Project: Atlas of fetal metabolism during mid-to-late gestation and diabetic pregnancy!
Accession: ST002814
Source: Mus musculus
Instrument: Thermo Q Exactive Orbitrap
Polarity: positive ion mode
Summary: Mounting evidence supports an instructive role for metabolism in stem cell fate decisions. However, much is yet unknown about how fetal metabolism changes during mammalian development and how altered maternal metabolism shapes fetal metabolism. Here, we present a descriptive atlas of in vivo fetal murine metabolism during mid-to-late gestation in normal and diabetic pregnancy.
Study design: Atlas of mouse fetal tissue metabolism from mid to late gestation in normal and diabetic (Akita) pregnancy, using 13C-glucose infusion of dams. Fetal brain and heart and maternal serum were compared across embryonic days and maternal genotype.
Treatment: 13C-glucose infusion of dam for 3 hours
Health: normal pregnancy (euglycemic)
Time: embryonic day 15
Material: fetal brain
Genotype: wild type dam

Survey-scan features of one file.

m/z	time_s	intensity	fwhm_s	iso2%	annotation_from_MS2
86.727	91	2.6e5	20	-
450.378	91	2.4e5	20	-
441.787	91	2.3e5	23	-
256.850	91	2.3e5	17	-
87.511	91	2.3e5	23	-
84.061	91	2.2e5	23	-
706.537	94	9.5e6	23	13
468.190	94	2.3e6	20	-
451.164	94	1.1e6	20	-
327.336	94	8.4e5	48	-
310.310	94	8.3e5	32	-
702.506	94	7.8e5	26	-
746.604	94	6.7e5	26	20
718.573	94	6.4e5	26	-
466.175	94	5.6e5	20	-
619.613	94	5.3e5	20	-
746.567	94	5.1e5	26	-
591.581	94	5.1e5	23	-
378.248	94	4.5e5	26	-
350.326	94	4.0e5	14	-
438.378	94	3.6e5	26	-
304.248	94	3.3e5	29	-
482.404	94	3.0e5	20	-
444.331	94	2.9e5	20	-
282.247	94	2.8e5	14	-
84.732	94	2.8e5	23	-
400.305	94	2.7e5	17	-
380.336	94	2.5e5	20	-
212.201	94	2.5e5	17	-
299.258	94	2.5e5	17	-
676.490	94	2.3e5	20	-
336.310	94	2.3e5	14	-
496.420	94	2.2e5	14	-
312.325	94	2.2e5	29	-
282.278	97	2.0e8	29	2
563.550	97	5.1e7	23	-
280.263	97	5.0e7	26	2
561.535	97	1.1e7	23	-
299.305	97	1.1e7	29	2	C18H39N2O+
297.289	97	6.7e6	26	-
284.294	97	6.4e6	32	3
565.564	97	4.6e6	26	8
404.219	97	2.6e6	23	11
559.519	97	1.1e6	23	-
265.252	97	1.0e6	29	-
279.159	97	6.8e5	26	-
325.321	97	5.1e5	32	-
703.574	97	3.5e5	29	-
70.569	97	3.5e5	29	-
419.315	97	2.9e5	33	-
271.226	97	2.9e5	26	-
245.226	97	2.9e5	23	-
390.321	97	2.7e5	23	-
323.305	97	2.6e5	29	-
766.604	97	2.3e5	17	-
526.431	97	2.2e5	20	-
256.263	100	1.3e7	29	1
537.535	100	8.6e6	20	7	C34H69N2O2+
404.206	100	7.0e6	20	4
387.179	100	2.0e6	23	-
387.192	100	1.9e6	26	-
278.248	100	1.8e6	26	-
298.274	100	1.6e6	26	-
263.236	100	1.5e6	26	-
223.096	100	1.2e6	20	-
535.519	100	1.1e6	20	-
243.183	100	1.1e6	23	-
316.320	100	1.0e6	23	-
282.151	100	1.0e6	29	-
282.230	100	7.9e5	20	-
177.054	100	7.1e5	15	-
509.503	100	7.0e5	21	-
668.464	100	4.9e5	20	-
394.352	100	4.4e5	23	-
149.023	100	4.3e5	29	-
247.242	100	3.2e5	26	-
304.260	100	2.6e5	32	-
313.321	100	2.5e5	55	-
719.540	100	2.5e5	26	-
288.253	100	2.4e5	23	-
273.290	100	2.3e5	23	-
236.113	100	2.3e5	21	-
316.284	103	2.3e6	21	-	C18H38NO3+
296.258	103	1.8e6	21	-
228.232	103	1.2e6	29	-
314.268	103	1.1e6	24	-
200.201	103	6.7e5	21	-
282.291	103	5.6e5	18	-
219.187	103	4.9e5	21	-
310.237	103	4.7e5	24	-
436.196	103	3.3e5	21	-
198.185	103	3.0e5	24	-
481.472	103	2.8e5	18	-
401.159	103	2.3e5	18	-
403.174	103	2.2e5	21	-
288.289	106	4.2e6	24	-
163.133	106	3.1e6	15	-
524.370	106	2.2e6	27	-	LPC 18:0, C26H54NO7P [M+H]+
522.355	106	1.1e6	21	-
180.159	106	1.0e6	18	-
419.169	106	5.7e5	24	-
292.227	106	4.4e5	24	-
420.201	106	4.2e5	21	-
276.232	106	3.8e5	21	-
328.247	106	3.6e5	21	-
283.117	106	3.1e5	24	-
251.185	106	3.1e5	12	-
282.248	106	2.4e5	24	-
207.159	106	2.3e5	18	-
258.279	109	8.1e6	18	-
496.339	109	6.6e6	21	6	LPC 16:0, C24H50NO7P [M+H]+
294.242	109	1.0e6	24	-
312.253	109	7.3e5	21	-
212.164	109	5.3e5	21	-
171.149	109	5.1e5	199	-
400.341	109	4.9e5	21	-
511.519	109	4.7e5	26	-
186.149	109	4.5e5	15	-
292.239	109	4.1e5	18	-
227.164	109	3.9e5	15	-
330.263	109	3.7e5	18	-
482.323	109	2.6e5	24	-
228.195	109	2.4e5	35	-
230.248	112	1.8e7	18	-
241.191	112	3.4e6	15	-
172.133	112	1.6e6	21	-
264.209	112	5.3e5	15	-
244.191	112	4.3e5	12	-
468.308	112	4.1e5	18	-
494.323	112	4.1e5	21	-
193.143	112	3.5e5	12	-
388.254	112	2.7e5	12	-
244.227	112	2.4e5	18	-
454.292	112	2.3e5	18	-
135.101	114	1.9e6	12	-
229.191	114	1.3e6	12	-
300.201	114	8.4e5	12	-
190.144	114	7.5e5	15	-
152.128	114	5.0e5	19	-
344.227	114	4.8e5	12	-
282.326	114	4.5e5	22	-
165.112	114	3.2e5	9	-
170.154	114	3.0e5	15	-
182.139	114	2.6e5	9	-
192.159	117	1.1e8	13	-	Triisopropanolamine, C9H21NO3 [M+H]+
174.149	117	1.9e6	15	-
256.175	117	1.1e6	9	-
143.107	117	7.8e5	13	-
302.196	117	7.6e5	9	-
239.148	117	6.8e5	9	-
215.175	117	5.8e5	12	-
167.106	117	5.7e5	15	-
185.117	117	5.3e5	15	-
201.159	121	3.6e7	9	-
256.130	121	4.1e6	13	-
184.133	121	2.8e6	13	-
247.166	121	1.7e6	13	-
239.139	121	1.1e6	15	-
195.122	121	8.5e5	9	-
204.123	121	7.5e5	13	-	C9H18NO4+
156.138	121	6.8e5	13	-
160.133	121	6.2e5	9	-
202.144	121	5.3e5	13	-
174.112	121	4.6e5	19	-
275.142	121	3.1e5	9	-
114.092	124	3.4e5	29	-
104.071	127	1.2e6	125	-
385.342	127	3.2e5	50	-
194.084	130	4.6e5	314	-
190.107	130	4.6e5	115	-	C8H16NO4+
198.052	133	2.8e6	22	-	C5H13NO5P+
181.026	133	1.6e6	22	-
192.069	133	5.4e5	45	10
222.052	133	4.3e5	19	-
188.128	136	5.6e5	54	-
170.117	136	3.4e5	58	-
298.096	140	2.5e6	32	4	5'-methylthioadenosine, C11H15N5O3S [M+H]+
123.055	153	6.9e6	26	-	C6H6N2O [M+H]+
202.180	153	3.5e5	64	-
153.066	156	1.9e6	16	-	C7H8N2O2 [M+H]+
148.042	156	5.1e5	42	-	C5H10NO2S+
304.299	159	3.2e5	41	-
146.027	172	1.5e6	42	4	C5H8NO2S+
234.077	172	8.5e5	192	-
232.154	178	2.3e6	48	-	C11H22NO4+
234.161	178	1.0e6	48	12
168.065	181	3.7e5	29	-
220.113	204	2.4e5	48	-
242.100	207	1.3e6	39	1	pantothenic acid, C9H17NO5 [M+Na]+
268.103	207	6.4e5	39	-	C10H14N5O4+
323.181	207	2.7e5	48	-
220.118	210	1.6e7	48	1	pantothenic acid, C9H17NO5 [M+H]+
134.027	210	6.1e5	38	-
258.108	213	3.6e5	38	-
202.107	216	2.4e5	51	-
136.062	220	1.5e6	32	-
218.138	220	7.1e5	48	-
219.142	220	2.3e5	45	-
192.086	223	2.8e5	42	-
114.066	233	5.7e6	35	-
132.065	233	1.1e6	48	6	C5H10NO3+
166.073	233	6.6e5	41	-
158.117	236	1.8e6	35	-	C8H16NO2+
166.144	236	2.7e5	32	-
241.154	239	3.8e5	121	-
141.066	239	3.1e5	38	-
166.086	242	3.1e7	26	-	C9H12NO2+
120.081	242	3.5e6	26	-	C8H10N+
377.173	242	5.0e5	29	4
226.082	242	4.7e5	35	-
298.114	245	3.8e5	38	-
114.055	245	3.5e5	25	8
137.081	252	1.3e6	25	-
104.071	252	1.1e6	19	-
154.107	252	4.8e5	22	-
88.076	255	9.3e5	16	-
132.066	258	5.1e5	16	-
137.046	261	1.2e6	22	-
104.071	261	1.2e6	48	-
262.164	261	3.3e5	38	-
228.097	264	7.0e5	29	3	C9H14N3O4+
343.189	264	5.8e5	51	-
112.051	264	3.8e5	35	-
132.141	264	2.4e5	16	-
132.102	268	4.2e7	41	-
144.102	268	4.0e6	22	-
133.105	268	3.0e6	41	-
217.068	268	5.2e5	29	-
268.140	268	4.3e5	26	-
209.092	271	2.1e6	26	-	Kynurenine, C10H12N2O3 [M+H]+
132.143	271	5.0e5	35	-
132.097	271	2.7e5	41	-
370.233	271	2.5e5	45	-
231.074	271	2.3e5	26	-
162.076	274	2.6e6	29	18	Glutamic acid gamma methyl ester, C6H11NO4 [M+H]+
204.201	274	5.0e5	32	29
204.091	274	4.9e5	32	28
204.113	274	4.5e5	32	-
204.115	274	4.3e5	32	-
132.085	274	3.9e5	35	-
119.090	274	2.6e5	10	-
204.152	274	2.6e5	41	-
204.123	277	5.9e7	35	29	C9H18NO4+
121.072	277	4.7e6	22	-
132.061	277	4.7e5	35	-
114.066	277	4.3e5	22	-
241.079	277	3.3e5	32	17
222.107	277	2.7e5	35	-
219.097	281	7.6e5	38	19	C8H15N2O5+
204.133	281	3.7e5	35	28
118.120	281	3.3e5	13	-
204.131	281	2.9e5	25	29
86.097	284	1.4e6	45	-
132.120	284	3.8e5	16	-
132.086	284	3.2e5	16	-
118.101	287	4.8e5	29	-
204.046	287	4.6e5	32	-
118.090	287	3.4e5	32	-
118.053	290	6.9e5	19	-
118.121	290	6.3e5	10	-
118.091	290	4.9e5	29	62
118.081	290	4.4e5	22	-
118.099	290	2.6e5	12	-
118.086	293	6.8e7	29	-
119.090	293	3.7e6	29	1
150.038	293	2.8e5	19	-
150.058	296	2.9e7	28	5	Methionine, C5H11NO2S [M+H]+
151.061	296	1.9e6	28	4
248.149	296	1.3e6	35	23	CAR 4:0;O, C11H21NO5 [M+H]+
118.100	296	5.6e5	22	-
118.104	296	2.8e5	25	-
118.119	296	2.6e5	16	-
133.032	300	2.1e6	25	5
189.087	300	8.9e5	31	8	Aceglutamide, C7H12N2O4 [M+H]+
118.120	300	6.4e5	22	-
361.145	300	3.8e5	31	-
104.053	300	3.4e5	22	-
150.108	300	2.3e5	22	-
118.052	303	7.6e5	32	-
227.079	303	6.3e5	19	-
150.009	303	3.0e5	25	-
243.053	303	2.5e5	19	-
205.097	306	9.9e6	28	1	C11H13N2O2+
188.070	306	3.6e6	25	-
409.186	306	6.2e5	22	-	C22H25N4O4+
146.060	306	2.6e5	16	-
213.123	306	2.6e5	82	-
118.073	306	2.5e5	22	-
148.060	309	8.3e5	25	11
138.055	312	5.1e6	28	-	C7H8NO2+
134.117	312	1.5e6	28	-
416.184	312	4.3e5	28	-
205.082	315	2.3e5	25	-
405.141	318	7.4e5	19	-
157.061	318	5.0e5	22	-
350.103	318	3.9e5	19	-
332.146	318	3.6e5	19	-
315.158	318	3.3e5	41	5
201.052	321	4.6e6	22	1
223.034	321	8.1e5	31	-
304.115	321	3.4e5	22	-
218.078	321	2.8e5	22	-
434.121	321	2.7e5	25	-
401.096	321	2.5e5	15	-
148.097	325	1.5e6	25	-	Hydroxyisoleucine, C6H13NO3 [M+H]+
244.092	325	8.0e5	28	-
194.048	325	3.5e5	25	5
423.078	325	3.0e5	22	-
104.071	328	2.2e6	38	-
318.131	328	1.4e6	16	-
282.119	328	7.3e5	25	-
330.130	331	7.9e5	19	2
175.071	331	4.5e5	22	8
329.173	334	4.8e5	22	-
118.120	334	3.2e5	16	-
118.053	334	3.0e5	22	-
130.086	337	1.6e7	19	1	C6H12NO2+
131.089	337	1.3e6	13	-
72.081	337	1.1e6	22	-
341.173	337	6.7e5	22	4
118.072	337	3.2e5	22	-
118.084	337	2.4e5	22	-
116.103	340	2.7e5	13	-
118.100	340	2.6e5	29	-
118.120	340	2.6e5	32	-
117.068	347	5.3e5	9	-
116.071	350	2.3e8	12	5
117.074	350	1.6e7	12	15
173.092	350	3.0e5	32	-
170.092	353	4.6e6	66	-	C7H12N3O2+
116.066	353	1.9e6	16	6
116.085	353	1.6e6	19	-
116.039	353	1.6e6	22	6
116.056	353	1.4e6	25	5
116.036	353	1.1e6	12	9
116.065	353	8.1e5	22	15
116.079	353	3.5e5	37	-
116.060	353	2.9e5	28	23
231.133	356	6.1e6	22	9	C10H19N2O4+
116.104	356	3.2e6	16	5
116.067	356	2.4e6	28	5
70.066	356	1.7e6	19	5
138.052	356	8.9e5	22	5
117.068	356	8.9e5	25	4
120.084	356	8.7e5	28	-
116.054	356	6.7e5	22	15
116.076	356	5.0e5	41	-
189.123	356	4.3e5	28	12
116.068	359	3.8e6	28	3
327.157	359	2.5e6	37	6
116.084	359	2.1e6	22	-
116.058	359	1.0e6	19	10
116.088	359	5.3e5	31	-
116.103	363	2.6e6	19	6
116.057	363	2.1e6	31	5
116.037	363	1.9e6	28	5
133.061	363	1.3e6	28	-
122.081	363	1.1e6	10	-
136.075	363	6.3e5	25	-
248.123	363	4.5e5	25	-
115.050	363	3.6e5	28	-
160.133	366	1.1e7	9	-
182.081	366	8.6e6	28	-	C9H12NO3+
163.115	366	3.8e6	9	-
146.081	366	1.1e6	25	-	C6H12NO3+
165.054	366	5.8e5	28	-
162.134	369	6.3e5	12	-
143.081	369	6.2e5	25	-
161.092	369	4.7e5	28	-
350.101	369	2.5e5	22	27
162.105	372	9.7e5	25	-
162.106	372	9.5e5	28	-
162.103	372	2.8e5	25	-
122.081	375	3.7e6	22	-
162.057	375	1.4e6	22	-
162.169	375	4.7e5	22	-
333.168	375	4.3e5	22	-
160.080	375	2.9e5	19	-
162.097	375	2.4e5	22	-
160.155	375	2.3e5	19	-
162.085	375	2.3e5	19	-
160.126	375	2.2e5	15	-
162.112	378	1.2e8	25	1	C7H16NO3+
160.133	378	2.6e7	19	4
146.117	378	2.4e6	22	-	C7H16NO2+
166.053	378	6.9e5	25	5	Methionine sulfoxide, C5H11NO3S [M+H]+
197.089	378	5.4e5	22	-
163.109	378	4.5e5	25	-
116.075	378	4.0e5	16	-
162.166	381	9.9e5	22	-
385.128	381	7.5e5	22	-	C14H20N6O5S [M+H]+
162.059	381	6.5e5	13	-
162.055	381	2.9e5	13	-
203.139	381	2.3e5	25	-
175.107	384	7.3e6	22	-
162.089	384	1.0e6	25	-
104.071	388	3.4e6	16	-
247.057	391	5.1e5	23	-
284.133	391	4.8e5	29	20
259.092	397	2.6e5	22	-
